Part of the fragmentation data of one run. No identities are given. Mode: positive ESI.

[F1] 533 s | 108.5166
77.0045:12
77.9986:12
80.9386:13
87.0044:100
89.9454:10
90.9482:9
95.0162:20
96.0095:66
97.0253:8
98.0110:21
98.9404:19
99.9451:5

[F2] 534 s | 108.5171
78.0004:19
80.9402:6
86.0060:16
87.0045:100
95.9002:8
96.0102:44
96.0674:6
98.0143:26
98.9506:23
99.0143:9
100.0304:7

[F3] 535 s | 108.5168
82.9974:11
85.9914:12
86.0065:11
87.0033:100
95.0107:14
95.0306:17
96.0094:75
106.0341:9

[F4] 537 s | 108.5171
77.9969:27
82.9910:16
86.0061:39
87.0038:100
96.0079:29
98.9507:22

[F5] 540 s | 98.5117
77.9990:23
87.0039:48
88.0046:23
95.0105:14
96.0100:100

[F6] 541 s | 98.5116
77.9975:19
80.9366:8
86.0063:10
87.0038:100
96.0108:16

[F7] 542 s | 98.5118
77.9952:11
87.0035:100
87.0808:22
89.0114:19
96.0092:89
97.0089:17

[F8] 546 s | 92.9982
81.9931:4
90.0007:5
91.0014:100

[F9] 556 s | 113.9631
81.9953:7
89.9526:10
90.9476:33
91.0014:37
92.0009:7
99.0084:8
100.0057:34
103.0090:15
104.0071:14
108.9604:12
113.9639:100

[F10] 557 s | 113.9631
81.9979:10
89.9509:20
90.9464:32
90.9998:38
91.9485:14
92.0013:17
92.9997:15
100.0044:22
103.0091:30
104.0087:26
104.9680:12
108.0090:13
108.9608:18
113.9624:100

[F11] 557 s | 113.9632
79.9958:10
90.9474:22
91.0002:71
91.9994:7
94.1137:12
100.0054:29
100.9428:19
101.9417:8
102.0088:7
103.0114:18
104.0082:14
107.9632:9
108.0182:10
113.9637:100

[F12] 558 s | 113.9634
90.9463:4
91.0007:25
91.0687:3
92.9999:7
99.0233:7
99.9424:5
100.0089:9
100.9467:8
101.0077:9
102.0068:10
104.0081:14
113.9625:100

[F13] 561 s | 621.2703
304.9112:6
378.1822:6
431.1914:7
433.2028:10
445.1493:6
446.2181:7
461.1977:5
475.2387:8
519.2416:7
521.2552:9
547.1922:6
547.2283:7
549.2391:7
621.2720:100

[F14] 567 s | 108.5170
87.0050:100
90.9045:29
96.0100:47
98.0142:22
98.9452:43
99.0131:35

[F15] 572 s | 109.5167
77.9976:8
80.9369:11
87.0028:100
96.0081:39
98.0132:27
98.9398:10
99.0123:10
99.9491:10
100.0117:9
100.9447:8
105.0144:9
106.0141:9

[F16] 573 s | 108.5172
77.9999:50
80.9389:61
87.0033:100
96.0111:52

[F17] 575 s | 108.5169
80.9368:9
86.0068:29
87.0023:100
96.0088:62
97.0269:13
98.9489:8
99.9501:12

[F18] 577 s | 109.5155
77.9974:25
80.9393:8
82.9333:12
86.0145:18
87.0034:100
88.0072:12
89.0121:28
96.0082:25
97.0105:12
99.0100:20
99.9485:12
106.0152:13

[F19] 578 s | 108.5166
80.9392:14
86.0069:45
87.0039:100
88.0229:23
96.0081:44
98.0129:64
98.9412:12
98.9548:20

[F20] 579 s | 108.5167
78.0017:54
86.0070:69
95.0110:36
96.0103:31
98.0138:51
98.9514:100

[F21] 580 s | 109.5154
77.9974:19
80.9396:20
82.9386:9
86.9687:9
87.0040:100
87.0320:15
89.9489:10
95.0110:19
96.0219:13
97.0093:10
98.0143:27
98.9504:18
98.9741:10
99.9513:14

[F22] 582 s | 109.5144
77.9983:17
81.9379:7
82.9328:4
87.0033:100
88.0299:4
96.0093:43
97.0159:14
98.0138:27
98.9317:5
98.9487:4
99.9450:15
107.0157:11

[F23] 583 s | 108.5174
78.0008:57
80.9215:30
87.0041:92
90.9417:47
96.0101:100
96.9995:62
97.0327:75
98.0138:43
98.9442:37
100.9523:18

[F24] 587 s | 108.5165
84.9426:5
86.0050:14
87.0038:100
95.0185:14
96.0076:24
98.9497:28

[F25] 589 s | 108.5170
77.9986:68
80.9387:22
80.9467:28
87.0049:59
96.0098:100
97.0274:27
98.0150:18

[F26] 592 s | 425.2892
114.9621:5
121.0983:6
151.9737:5
217.0917:5
230.0226:8
230.8746:5
232.9966:4
287.0473:4
288.9193:4
292.8280:4
323.0261:5
357.8060:5
387.9597:7
425.2905:100

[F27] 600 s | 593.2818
418.2094:5
419.2285:5
431.1871:9
432.2311:3
445.2021:6
446.2435:5
447.2238:4
459.2199:8
460.2243:8
461.2322:8
505.2234:6
533.2536:15
534.2596:6
593.2762:100

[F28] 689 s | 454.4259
121.1050:7
166.1364:10
184.1343:25
268.2943:12
270.3144:24
271.3361:11
394.3791:7
408.4258:7
415.8714:7
436.3600:7
436.4099:31
437.4145:13
438.4197:8
454.4307:100

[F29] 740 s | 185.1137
115.9255:7
132.9681:13
143.9529:11
157.9649:12
161.9256:17
161.9704:22
162.9873:19
163.9855:11
181.9733:9
185.1177:100

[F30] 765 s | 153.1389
121.9662:100
122.9554:6
123.8639:8
123.9632:55
124.9719:6
131.9615:41
133.9610:13
135.9699:4
136.0755:6
144.9791:31
146.9740:9
149.9642:7
153.1397:81

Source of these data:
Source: Citrus sinensis
Mass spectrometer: maXis 4G
Sample: strain: Valencia orange; material: leaf; extract: ethanol
Data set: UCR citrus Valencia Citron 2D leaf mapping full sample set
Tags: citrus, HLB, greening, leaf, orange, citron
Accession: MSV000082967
